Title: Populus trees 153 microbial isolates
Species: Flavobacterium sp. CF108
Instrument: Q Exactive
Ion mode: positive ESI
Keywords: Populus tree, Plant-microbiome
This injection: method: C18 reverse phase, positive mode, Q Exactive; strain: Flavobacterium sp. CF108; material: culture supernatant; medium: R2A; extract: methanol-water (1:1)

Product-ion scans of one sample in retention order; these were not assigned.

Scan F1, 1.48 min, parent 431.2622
129.102/7;170.154/3;185.129/3;201.123/3;269.186/3;276.156/2;314.219/3;331.246/100;332.249/11;431.262/22

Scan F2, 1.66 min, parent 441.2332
141.100/14;213.124/4;241.116/53;242.120/3;341.134/4;341.217/100;342.220/10;441.233/27

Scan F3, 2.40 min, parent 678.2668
165.103/2;183.113/2;201.124/15;202.127/2;209.129/1;235.129/9;236.133/2;243.134/31;244.138/5;305.219/2;317.135/1;337.046/2;340.223/2;364.209/1;401.240/2;402.243/1;435.246/15;436.248/5;443.251/3;444.253/2;536.156/3;678.266/100

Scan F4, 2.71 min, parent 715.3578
411.171/6;414.156/8;428.172/4;496.161/11;652.287/5;670.299/100;671.302/24

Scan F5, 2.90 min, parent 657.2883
200.037/18;215.048/24;217.064/34;255.079/21;279.043/19;280.075/17;281.059/25;297.054/23;298.085/30;299.069/74;364.132/33;379.143/30;408.146/21;414.157/43;415.159/18;463.164/27;480.167/34;481.174/39;496.161/31;498.178/19;553.256/45;657.287/100

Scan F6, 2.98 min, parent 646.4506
128.107/4;175.144/7;185.129/7;201.124/18;227.139/100;228.143/7;243.134/4;257.150/3;267.134/2;283.129/2;345.250/4;359.266/5;375.261/32;376.264/4;385.245/10;427.256/13

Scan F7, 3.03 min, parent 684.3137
201.124/5;283.127/3;315.064/3;379.232/8;380.236/3;397.130/4;414.157/14;425.184/7;442.188/5;483.244/4;496.162/17;497.165/3;498.179/3;579.349/3;580.353/3;583.343/8;584.347/4;639.370/67;640.373/44;641.380/5;666.304/8;684.315/100

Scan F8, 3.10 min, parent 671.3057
217.064/16;229.064/24;231.079/18;281.059/15;297.054/14;298.085/23;299.069/43;311.069/21;313.085/25;364.132/28;393.159/20;411.169/17;414.157/34;463.164/20;480.167/14;481.175/33;496.162/30;497.165/15;567.272/19;624.256/15;652.289/16;671.302/100

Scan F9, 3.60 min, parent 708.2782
110.072/5;118.023/5;126.157/4;182.226/4;195.243/5;202.919/6;243.135/9;299.069/6;300.133/6;306.675/5;315.063/6;338.282/5;397.130/9;405.160/13;414.156/31;468.168/8;496.162/45;637.818/5;646.279/6;651.887/5;664.288/100;665.293/22

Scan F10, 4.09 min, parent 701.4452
100.039/2;102.091/3;144.102/4;154.087/4;165.102/5;183.113/3;201.124/68;202.127/4;243.134/100;244.138/6;259.202/32;260.205/3;341.208/7;401.240/9;443.253/5;444.254/2;459.318/27;460.322/3

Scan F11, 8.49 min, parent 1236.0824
115.087/84;157.097/4;237.222/5;347.306/7;351.280/5;351.301/68;352.286/4;352.305/5;357.311/8;365.317/82;366.300/4;366.320/6;369.312/39;383.327/51;387.323/5;401.338/7;593.526/13;607.541/14;611.536/100;612.540/17;625.552/99;626.556/24

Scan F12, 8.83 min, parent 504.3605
123.042/3;123.081/4;291.115/11;347.178/100;348.181/12;403.240/50;404.243/11;424.066/2;459.303/15;460.306/3
